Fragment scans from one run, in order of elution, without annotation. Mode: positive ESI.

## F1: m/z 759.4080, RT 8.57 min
189.0316 = 3
241.0622 = 10
245.0936 = 16
401.2081 = 100
701.3570 = 14

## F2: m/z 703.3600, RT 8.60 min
189.0311 = 21
190.0344 = 7
241.0624 = 27
242.0659 = 16
245.0937 = 45
246.0968 = 27
247.0991 = 6
401.2086 = 65
402.2119 = 100
403.2145 = 43

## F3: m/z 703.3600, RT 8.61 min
189.0494 = 3
245.1019 = 4
372.2386 = 3
401.2896 = 73
402.2054 = 100
403.1365 = 31
646.3043 = 8
647.2985 = 4

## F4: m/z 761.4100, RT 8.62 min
241.0618 = 11
245.0932 = 20
246.0966 = 8
401.2080 = 78
402.2115 = 100
403.2155 = 18
693.3220 = 6
694.3260 = 7
702.3576 = 11
703.3675 = 8

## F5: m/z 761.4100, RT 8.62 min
701.5460 = 14
702.3826 = 100
703.3159 = 42

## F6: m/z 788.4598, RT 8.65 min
95.1100 = 5
188.1101 = 4
241.0623 = 15
245.0924 = 25
401.2083 = 100
419.7853 = 4
465.2494 = 4
563.2110 = 4
665.9344 = 4
701.3641 = 7

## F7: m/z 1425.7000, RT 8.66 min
723.3067 = 72
724.2700 = 100
725.2943 = 72

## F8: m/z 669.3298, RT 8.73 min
181.0261 = 18
245.0939 = 7
283.1095 = 12
313.1200 = 31
369.1826 = 100
370.1860 = 7
557.2070 = 54
613.2692 = 88
614.2736 = 11
669.3317 = 40

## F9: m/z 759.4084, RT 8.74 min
189.0316 = 3
241.0623 = 11
245.0935 = 16
371.1947 = 4
401.2083 = 100
701.3569 = 14

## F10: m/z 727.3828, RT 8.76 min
427.2063 = 11
613.3149 = 5
669.2698 = 100
670.3387 = 8
671.3244 = 25
672.2926 = 4
709.3645 = 4
727.3824 = 11

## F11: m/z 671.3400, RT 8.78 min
313.1198 = 27
314.1234 = 26
369.1824 = 68
370.1858 = 98
371.1882 = 37
558.2096 = 59
559.2120 = 40
614.2722 = 100
615.2756 = 86
671.3386 = 48

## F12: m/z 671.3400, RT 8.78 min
369.2193 = 4
370.2180 = 5
558.2091 = 6
613.5935 = 19
614.3532 = 100
615.1839 = 32

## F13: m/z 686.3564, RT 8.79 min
184.0294 = 3
291.2090 = 3
431.4687 = 4
468.4067 = 9
520.5135 = 8
581.4285 = 5
609.4633 = 7
627.5568 = 8
668.3832 = 12
669.4191 = 100

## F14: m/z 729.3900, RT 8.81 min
266.9932 = 4
613.3780 = 10
614.3766 = 13
669.3295 = 47
670.3433 = 100
671.3009 = 7
699.2892 = 7
711.7706 = 4

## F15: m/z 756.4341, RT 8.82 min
613.2742 = 10
669.3290 = 100
670.3524 = 14
697.4589 = 4
707.7194 = 7
713.5632 = 12
725.2873 = 4
726.2906 = 6

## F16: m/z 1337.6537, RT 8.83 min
557.1305 = 12
613.2040 = 40
669.2604 = 100

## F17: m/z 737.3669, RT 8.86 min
181.0261 = 5
245.0938 = 4
283.1088 = 6
313.1198 = 21
369.1821 = 58
557.2063 = 45
613.2682 = 100
669.3308 = 56

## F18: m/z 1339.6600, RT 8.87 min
369.1536 = 4
557.1528 = 10
558.1943 = 11
559.2366 = 5
613.2322 = 32
614.2226 = 38
615.1981 = 20
669.2829 = 66
670.3014 = 100
671.2949 = 61

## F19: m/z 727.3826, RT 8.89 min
427.1902 = 9
533.0560 = 8
669.2377 = 100
692.5533 = 10

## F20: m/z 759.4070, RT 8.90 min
127.0154 = 18
197.0575 = 14
227.0677 = 100
245.0943 = 14
363.1713 = 27
401.2085 = 73
419.2348 = 15
575.3489 = 74
691.3114 = 16
701.3585 = 27

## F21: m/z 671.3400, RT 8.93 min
313.1195 = 23
314.1231 = 25
369.1821 = 62
370.1854 = 88
371.1879 = 47
558.2094 = 50
559.2115 = 45
614.2718 = 71
615.2749 = 100
671.3382 = 62

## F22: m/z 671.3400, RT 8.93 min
369.1408 = 5
370.1722 = 6
558.2111 = 7
559.1667 = 5
613.4028 = 14
614.3416 = 100
615.2190 = 89

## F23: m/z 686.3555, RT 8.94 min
469.4200 = 3
627.7194 = 5
668.3201 = 4
669.2555 = 100

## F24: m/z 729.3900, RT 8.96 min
613.3344 = 3
614.3434 = 6
669.3434 = 29
670.3570 = 100
671.4332 = 21
729.3988 = 30

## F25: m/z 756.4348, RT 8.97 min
538.2199 = 7
613.3412 = 10
669.3428 = 100
670.3647 = 11
697.4319 = 18
698.6935 = 12
713.5511 = 18
737.9608 = 6
738.5984 = 12
739.5456 = 5

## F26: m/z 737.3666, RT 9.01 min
184.0731 = 9
195.0415 = 24
301.2114 = 8
313.1189 = 13
369.1821 = 41
546.2575 = 19
557.2065 = 48
613.2676 = 100
655.4230 = 8
669.3309 = 59

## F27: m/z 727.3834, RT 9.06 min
667.3374 = 13
669.2579 = 100
691.4891 = 4
709.4813 = 5
710.5529 = 4

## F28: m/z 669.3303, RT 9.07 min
181.0258 = 16
195.0415 = 44
245.0934 = 7
283.1089 = 11
313.1194 = 30
363.1716 = 5
369.1821 = 98
557.2059 = 68
613.2679 = 100
669.3293 = 41

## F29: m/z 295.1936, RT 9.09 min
99.0934 = 9
221.1890 = 15
235.2523 = 13
249.2376 = 12
253.1612 = 11
259.3156 = 10
263.2436 = 40
267.2124 = 10
277.2505 = 100
278.3249 = 12

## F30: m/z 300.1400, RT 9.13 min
213.1232 = 5
232.1453 = 7
239.1997 = 7
240.0622 = 7
243.2471 = 6
258.9611 = 7
268.2113 = 11
282.2942 = 49
283.2243 = 100
284.0521 = 9

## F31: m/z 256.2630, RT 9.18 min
88.0512 = 11
102.1239 = 11
130.1094 = 2
144.1410 = 2
158.1930 = 3
186.1861 = 2
200.1773 = 1
238.1971 = 1
239.1235 = 1
256.2615 = 100

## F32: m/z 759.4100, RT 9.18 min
184.0733 = 15
206.0553 = 4
241.0626 = 5
245.0936 = 10
283.2629 = 5
371.1976 = 7
401.2082 = 100
701.3577 = 42

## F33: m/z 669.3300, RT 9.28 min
165.0311 = 7
195.0417 = 100
229.0989 = 7
245.0938 = 7
363.1721 = 15
369.2156 = 23
385.2138 = 16
557.2068 = 50
613.2687 = 48
669.3289 = 13

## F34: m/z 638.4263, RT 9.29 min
165.0309 = 14
184.0731 = 7
297.1245 = 7
298.1280 = 7
353.1875 = 52
354.1907 = 67
525.2187 = 7
526.2239 = 23
581.2834 = 13
582.2855 = 100

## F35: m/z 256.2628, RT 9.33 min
88.1108 = 91
97.0948 = 10
102.1416 = 100
116.1401 = 32
140.1538 = 13
172.1635 = 12
184.8881 = 14
210.1660 = 13
220.0392 = 8
238.1288 = 18

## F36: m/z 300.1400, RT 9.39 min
185.1673 = 5
200.2368 = 4
242.9157 = 3
245.1546 = 5
254.2372 = 8
255.1380 = 5
255.9159 = 5
264.2735 = 5
265.1827 = 11
283.3387 = 100

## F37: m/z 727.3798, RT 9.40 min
184.0732 = 37
229.0990 = 19
245.0936 = 19
255.0782 = 5
285.1618 = 6
301.1551 = 6
369.2184 = 100
385.2135 = 79
613.2672 = 20
669.3760 = 50

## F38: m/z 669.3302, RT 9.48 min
181.0259 = 22
195.0417 = 52
245.0937 = 13
283.1093 = 12
313.1197 = 33
369.1827 = 100
385.2134 = 10
557.2061 = 69
613.2680 = 94
669.3301 = 32

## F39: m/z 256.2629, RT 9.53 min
111.1184 = 11
116.0618 = 20
152.0905 = 11
196.2097 = 33
197.0905 = 29
198.1495 = 18
203.1646 = 55
221.2673 = 71
238.2465 = 78
239.2771 = 100

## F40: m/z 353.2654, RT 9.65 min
114.1451 = 27
171.2060 = 47
172.1233 = 30
173.1340 = 47
219.2492 = 36
220.1694 = 50
293.1684 = 55
295.2390 = 33
334.2453 = 24
335.2556 = 100

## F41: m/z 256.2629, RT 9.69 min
88.0847 = 10
137.1080 = 8
165.1740 = 9
179.1694 = 9
197.0655 = 11
203.2544 = 47
221.2383 = 77
238.2956 = 45
239.2535 = 100
239.8816 = 8

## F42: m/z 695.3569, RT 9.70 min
184.0731 = 100
185.0765 = 8
327.2268 = 4
457.1921 = 8
533.5914 = 5
637.4033 = 3

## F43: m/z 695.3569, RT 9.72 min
184.0450 = 99
457.1037 = 37
610.2754 = 57
635.2357 = 70
637.0829 = 77
637.9316 = 40
659.2928 = 30
676.5966 = 37
677.4370 = 100
686.8405 = 30

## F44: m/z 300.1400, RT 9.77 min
199.0385 = 7
203.1695 = 6
211.0748 = 7
214.9900 = 11
240.3032 = 13
245.1050 = 6
255.3002 = 22
258.0107 = 10
282.2110 = 32
283.2328 = 100

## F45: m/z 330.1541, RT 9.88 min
186.1451 = 100
207.1620 = 28
220.2200 = 30
268.1768 = 22
269.1800 = 26
270.2534 = 64
298.1880 = 20
311.2874 = 38
312.1724 = 60
313.1844 = 39

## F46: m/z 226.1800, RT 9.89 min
141.1280 = 4
166.1109 = 3
167.2021 = 12
173.1414 = 32
191.1951 = 43
198.2108 = 5
208.1134 = 100
209.1376 = 73

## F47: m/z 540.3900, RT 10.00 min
104.1067 = 42
105.1100 = 12
184.0731 = 100
185.0766 = 38
186.0774 = 27
522.3819 = 12
540.3920 = 31

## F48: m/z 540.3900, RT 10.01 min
184.0746 = 35
185.0593 = 11
186.0317 = 4
520.4418 = 4
521.4388 = 83
522.3875 = 100

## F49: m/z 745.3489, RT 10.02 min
104.1068 = 5
133.0856 = 5
159.0815 = 6
184.0729 = 100
185.0763 = 8
387.1466 = 5
575.1694 = 7
631.2324 = 26
687.2957 = 15

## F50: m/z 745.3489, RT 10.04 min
184.0568 = 15
685.4700 = 6
687.2749 = 100
689.3293 = 5
727.5573 = 21
728.6459 = 13

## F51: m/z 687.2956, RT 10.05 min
198.9920 = 19
331.0858 = 24
387.1483 = 67
519.1095 = 14
575.1718 = 79
631.2341 = 100
687.2968 = 24

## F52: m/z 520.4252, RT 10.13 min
435.2080 = 5
460.0045 = 4
461.3050 = 100
462.3095 = 7
484.4151 = 5
502.3563 = 14
503.3362 = 51

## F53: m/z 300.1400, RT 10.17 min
174.7939 = 13
200.1125 = 10
214.8796 = 16
227.1243 = 22
240.1046 = 18
241.1846 = 14
264.0042 = 14
281.0050 = 9
282.1110 = 70
283.2586 = 100

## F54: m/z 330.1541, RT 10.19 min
145.1214 = 8
186.0113 = 21
207.0785 = 9
268.3069 = 12
270.2798 = 12
272.1605 = 8
298.3459 = 37
311.2289 = 9
312.3672 = 23
330.1584 = 100

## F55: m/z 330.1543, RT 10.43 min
145.1325 = 8
186.0109 = 27
207.1292 = 10
268.2806 = 18
270.2099 = 27
272.0807 = 8
298.2773 = 100
311.3098 = 6
312.2498 = 27
313.1054 = 14

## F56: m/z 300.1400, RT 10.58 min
196.9986 = 10
215.1546 = 12
228.2815 = 7
240.1440 = 23
240.9174 = 21
243.2166 = 8
263.9554 = 11
282.1168 = 49
283.1567 = 100
291.2255 = 10

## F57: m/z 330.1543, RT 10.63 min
145.1043 = 15
186.0580 = 25
258.0976 = 3
330.1551 = 100

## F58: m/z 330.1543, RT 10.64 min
88.1121 = 43
120.1390 = 8
186.1375 = 24
206.9870 = 13
268.3019 = 14
270.2447 = 24
272.1185 = 12
298.2504 = 100
312.2287 = 26
313.2829 = 10

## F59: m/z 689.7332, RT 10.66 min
633.2740 = 12
634.3090 = 3
671.5667 = 4
672.6744 = 100
673.4216 = 4

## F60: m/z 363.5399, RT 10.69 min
133.0243 = 19
149.0828 = 28
195.1124 = 53
247.1439 = 63
278.9410 = 16
304.9381 = 19
307.1431 = 19
320.9104 = 17
327.3241 = 15
345.3486 = 100

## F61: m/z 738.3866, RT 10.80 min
493.3960 = 3
521.5508 = 4
548.2301 = 100
549.2814 = 7
653.7099 = 4
678.4086 = 5
680.4914 = 8
695.4595 = 5
720.5325 = 9
721.6146 = 4

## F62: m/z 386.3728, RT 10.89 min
194.0880 = 10
255.0359 = 29
326.0353 = 11
327.2598 = 16
328.2881 = 16
340.8481 = 10
350.2733 = 19
368.2204 = 100
369.2817 = 55
378.1623 = 32

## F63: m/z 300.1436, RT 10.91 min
59.0392 = 8
145.0770 = 9
205.2523 = 7
216.8588 = 24
240.2166 = 36
256.3224 = 20
257.1983 = 10
282.2541 = 100
283.2603 = 60
284.3232 = 11

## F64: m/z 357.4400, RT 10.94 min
255.1854 = 100
283.3389 = 22
297.1624 = 21
311.3739 = 41
339.3450 = 73

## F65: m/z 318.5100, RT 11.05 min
107.1375 = 32
108.1443 = 100
128.1661 = 31
185.1129 = 32
201.1161 = 34

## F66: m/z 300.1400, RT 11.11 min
159.0698 = 31
168.1095 = 40
210.0032 = 20
225.2073 = 45
240.1660 = 55
242.1022 = 39
245.1606 = 33
255.1389 = 28
263.9512 = 47
282.2205 = 100

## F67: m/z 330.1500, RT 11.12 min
100.1121 = 39
145.1440 = 9
186.0905 = 28
256.2482 = 100
257.2704 = 15
268.3197 = 13
270.2555 = 18
311.2576 = 8
312.2827 = 35
313.2863 = 9

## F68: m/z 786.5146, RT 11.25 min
311.3879 = 10
350.1579 = 13
374.2476 = 22
533.2642 = 100
701.2324 = 36
726.4228 = 19
728.5883 = 43
750.6270 = 17
768.7119 = 21
769.6044 = 38

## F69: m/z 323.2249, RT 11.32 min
109.1387 = 13
123.1470 = 9
151.1540 = 13
168.0097 = 20
239.0835 = 9
263.2322 = 25
287.1807 = 9
291.2476 = 7
305.2650 = 100
306.3142 = 7

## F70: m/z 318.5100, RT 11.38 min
95.1047 = 87
108.1463 = 11
111.1208 = 100
127.1372 = 32
191.2011 = 27
233.1299 = 7
256.2709 = 12
276.0352 = 8
290.0856 = 13
300.3692 = 8

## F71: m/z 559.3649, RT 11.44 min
91.9112 = 4
114.0394 = 3
117.1260 = 4
210.9995 = 7
332.2806 = 4
355.7574 = 4
403.7442 = 4
447.1530 = 11
447.2086 = 16
503.2132 = 100

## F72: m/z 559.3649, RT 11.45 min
473.9642 = 7
499.1740 = 15
500.6011 = 9
501.3788 = 10
503.1938 = 100
522.7936 = 10
523.5491 = 8
540.8784 = 17
541.4813 = 28
542.3497 = 19

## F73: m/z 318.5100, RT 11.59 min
111.1172 = 100
112.1232 = 14
123.0685 = 10
143.0488 = 29
190.0079 = 17
191.2364 = 17
206.7732 = 18
223.0905 = 35
239.2174 = 22
300.1103 = 15

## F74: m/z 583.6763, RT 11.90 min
219.1670 = 66
413.1976 = 41
499.1158 = 49
523.2410 = 100
524.9642 = 96
525.8301 = 99
538.5925 = 38
547.3203 = 51
565.4429 = 76
566.4836 = 42

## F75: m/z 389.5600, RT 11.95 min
89.0951 = 100
90.1080 = 4

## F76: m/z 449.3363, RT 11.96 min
141.0967 = 23
142.1581 = 26
290.2988 = 24
291.2663 = 28
365.0250 = 29
389.3096 = 32
393.1934 = 15
413.1329 = 36
421.4545 = 14
431.3532 = 100

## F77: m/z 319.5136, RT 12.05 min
81.0720 = 11
95.0266 = 19
109.0651 = 13
123.0848 = 13
135.1086 = 8
137.0715 = 13
151.1788 = 9
221.1775 = 8
263.3090 = 7
301.2685 = 100

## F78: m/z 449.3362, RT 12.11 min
289.0814 = 20
290.1124 = 19
291.1383 = 22
389.3277 = 21
390.3215 = 16
391.1103 = 21
391.9940 = 27
393.1659 = 14
431.2822 = 100
432.2555 = 18

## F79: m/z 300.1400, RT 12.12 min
94.1122 = 8
214.0579 = 7
226.1927 = 13
238.1794 = 8
240.2086 = 13
243.0652 = 8
254.2758 = 8
257.1420 = 8
282.1819 = 69
283.3080 = 100

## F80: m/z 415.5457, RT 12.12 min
115.0722 = 100

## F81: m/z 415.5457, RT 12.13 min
115.0227 = 100
357.1884 = 6

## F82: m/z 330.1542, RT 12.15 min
145.0830 = 33
186.0622 = 100
207.1454 = 34
256.2253 = 19
268.2650 = 53
270.0650 = 82
270.9235 = 32
271.9247 = 24
312.2793 = 65
313.2072 = 41

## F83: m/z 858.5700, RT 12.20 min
640.3192 = 21
773.2411 = 100
774.0359 = 42
785.6359 = 26
798.4448 = 51
800.2761 = 62
801.0867 = 34
814.5096 = 22
822.8349 = 23
840.7520 = 74

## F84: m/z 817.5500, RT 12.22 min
219.1363 = 9
576.2274 = 78
631.6589 = 13
632.3379 = 100
670.3483 = 3
688.2611 = 22

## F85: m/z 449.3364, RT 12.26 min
90.9837 = 54
132.9683 = 45
149.0220 = 70
169.0244 = 100
185.9344 = 45
192.9270 = 51
204.1814 = 55

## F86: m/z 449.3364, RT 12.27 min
142.1895 = 24
289.3279 = 16
290.2285 = 20
291.2125 = 14
309.2576 = 20
365.0023 = 23
391.3399 = 24
393.2888 = 23
413.0072 = 28
431.3697 = 100

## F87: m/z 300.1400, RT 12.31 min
136.9110 = 10
200.2556 = 9
216.0031 = 14
227.2772 = 9
239.2871 = 20
240.2122 = 37
259.1129 = 14
260.8452 = 16
282.2310 = 91
283.1979 = 100

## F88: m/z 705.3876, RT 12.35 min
405.1742 = 100
405.8435 = 3
495.1208 = 17
649.2390 = 15

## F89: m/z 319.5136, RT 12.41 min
111.1506 = 15
137.0600 = 13
151.1201 = 21
191.1583 = 12
219.2753 = 14
259.1307 = 12
263.2156 = 14
283.2256 = 9
301.2046 = 100
302.1900 = 11

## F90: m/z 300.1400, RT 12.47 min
200.0195 = 25
217.0022 = 28
218.0667 = 20
232.1031 = 23
240.1547 = 55
241.0863 = 20
243.1016 = 16
282.1905 = 34
283.1546 = 100
283.7830 = 16

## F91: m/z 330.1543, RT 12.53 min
145.1270 = 42
186.0900 = 100
207.1329 = 47
258.0973 = 41
268.2948 = 59
270.1836 = 80
272.1912 = 31
273.0468 = 32
312.2973 = 31
313.1719 = 35

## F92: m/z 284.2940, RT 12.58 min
102.1204 = 4
164.1618 = 2
198.9568 = 2
224.1560 = 4
225.1592 = 2
227.0066 = 2
248.8940 = 3
266.2147 = 18
267.2460 = 11
284.2905 = 100

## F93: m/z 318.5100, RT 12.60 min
109.1245 = 13
150.0901 = 19
247.9433 = 26
258.0538 = 54
259.1889 = 45
260.0983 = 15
261.0261 = 32
276.0041 = 14
300.2241 = 52
301.2027 = 100

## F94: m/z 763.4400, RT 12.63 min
184.0730 = 6
195.0410 = 7
365.3635 = 3
405.2396 = 73
439.1313 = 14
495.1904 = 31
637.5896 = 4
649.3160 = 5
705.3947 = 16
763.4373 = 100

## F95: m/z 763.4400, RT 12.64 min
705.4152 = 100

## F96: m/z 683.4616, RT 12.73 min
582.2573 = 18
597.9734 = 31
598.7910 = 35
620.7963 = 33
623.3660 = 69
624.2394 = 27
625.2229 = 100
626.0963 = 27
646.9857 = 35
665.1300 = 53

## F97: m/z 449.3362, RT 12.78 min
141.1589 = 32
142.1515 = 37
169.0471 = 62
290.3156 = 22
291.1211 = 27
389.1206 = 23
391.1720 = 38
413.0801 = 26
431.2117 = 100
432.3013 = 32

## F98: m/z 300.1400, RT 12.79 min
168.1909 = 14
181.1043 = 14
210.9935 = 12
214.9254 = 15
240.0576 = 21
241.2460 = 22
244.1673 = 11
258.0862 = 10
282.3486 = 51
283.1209 = 100

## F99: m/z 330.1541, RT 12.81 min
186.1627 = 100
245.0499 = 19
268.2704 = 34
269.2421 = 35
270.2216 = 89
272.2027 = 43
273.0065 = 17
311.3777 = 40
312.3386 = 52
313.2249 = 34

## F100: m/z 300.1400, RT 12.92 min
189.2268 = 8
239.9529 = 12
241.0241 = 23
242.1535 = 12
242.9289 = 7
264.1676 = 6
265.1049 = 9
269.1393 = 6
282.3072 = 53
283.3085 = 100

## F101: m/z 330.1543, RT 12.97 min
186.0921 = 22
207.1800 = 8
238.2265 = 6
268.2595 = 8
270.2121 = 13
272.2146 = 6
273.0868 = 6
312.2790 = 11
313.1820 = 7
330.1545 = 100

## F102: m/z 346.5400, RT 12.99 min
227.2696 = 32
283.2953 = 19
286.8003 = 24
288.8498 = 51
301.8712 = 24
303.9698 = 21
311.0821 = 33
328.1632 = 100
329.1598 = 91
330.2524 = 20

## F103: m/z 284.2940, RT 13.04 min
116.0945 = 4
198.8400 = 4
199.9960 = 4
241.2280 = 3
242.2061 = 3
248.2299 = 3
256.8159 = 3
266.2237 = 16
267.1761 = 13
284.2980 = 100

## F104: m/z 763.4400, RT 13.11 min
184.0721 = 4
369.1867 = 3
439.1270 = 19
495.1909 = 69
579.3802 = 100
705.3889 = 46
763.4366 = 88

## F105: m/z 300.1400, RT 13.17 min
127.9599 = 7
214.8707 = 14
218.1791 = 14
237.2420 = 11
240.0099 = 13
257.0113 = 21
258.2279 = 16
258.9574 = 9
282.0621 = 39
283.1807 = 100

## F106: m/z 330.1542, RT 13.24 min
186.0962 = 79
207.1178 = 26
258.1283 = 17
268.3114 = 52
269.2790 = 30
270.2613 = 100
270.9403 = 16
311.3114 = 24
312.3020 = 53
313.2214 = 48

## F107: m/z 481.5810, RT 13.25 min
120.0807 = 10
121.0869 = 77
181.1081 = 100

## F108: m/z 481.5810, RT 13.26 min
120.1482 = 5
121.0261 = 24
181.0460 = 90
420.6664 = 5
421.5183 = 52
423.1368 = 5
448.6747 = 6
449.4993 = 100
463.3190 = 10
464.2359 = 5

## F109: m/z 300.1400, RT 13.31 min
160.9178 = 13
193.1097 = 11
240.1022 = 43
240.9452 = 27
241.9780 = 19
263.9701 = 24
278.3340 = 10
282.2541 = 51
283.1941 = 100
291.3263 = 16

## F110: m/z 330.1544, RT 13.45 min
145.1252 = 28
186.1168 = 100
207.1417 = 24
258.1350 = 29
268.2729 = 68
270.3216 = 90
272.1320 = 22
294.3204 = 20
312.3610 = 66
313.2728 = 26

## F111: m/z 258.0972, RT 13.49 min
90.0839 = 16
151.1536 = 12
198.1593 = 19
201.1944 = 24
216.0485 = 11
220.1860 = 15
222.8635 = 12
240.2265 = 41
241.1735 = 100
241.9466 = 12

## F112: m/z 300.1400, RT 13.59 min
147.0439 = 9
168.0208 = 13
215.0708 = 22
240.0116 = 30
242.0840 = 18
258.1214 = 13
259.0688 = 8
282.2704 = 17
283.2857 = 100
284.1020 = 7

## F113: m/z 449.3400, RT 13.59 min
147.1237 = 100
148.1271 = 50
149.1283 = 6

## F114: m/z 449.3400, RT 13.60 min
147.0525 = 100
148.1027 = 57
149.1517 = 8
290.1114 = 8
291.1467 = 9
309.2094 = 7
413.0159 = 10
415.6931 = 52
430.7264 = 21
431.4722 = 28

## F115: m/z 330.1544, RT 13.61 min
145.1043 = 11
186.0580 = 17
258.0978 = 2
268.2628 = 1
330.1550 = 100

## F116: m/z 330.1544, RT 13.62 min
145.1820 = 30
186.1116 = 100
207.0378 = 47
255.3054 = 27
258.1317 = 34
268.3257 = 66
270.2189 = 93
272.1927 = 30
312.2633 = 73
313.1515 = 30

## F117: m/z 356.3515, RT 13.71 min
100.1317 = 24
283.2596 = 82
356.3567 = 100

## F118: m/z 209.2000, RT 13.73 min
83.1161 = 4
149.0312 = 100
153.1661 = 6
167.0270 = 54
181.2091 = 3
182.1805 = 25
191.0440 = 99

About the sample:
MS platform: LTQ Velos ETD
Preparation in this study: Modified Folch (MPLEx) extraction of 200 µL CSF; lipids reconstituted in methanol, CSH C18 UPLC, Velos-ETD Orbitrap, positive mode, HCD and CID fragmentation.
Sample: method: lipidomics LC-MS/MS positive mode; run type: pooled QC
Dataset: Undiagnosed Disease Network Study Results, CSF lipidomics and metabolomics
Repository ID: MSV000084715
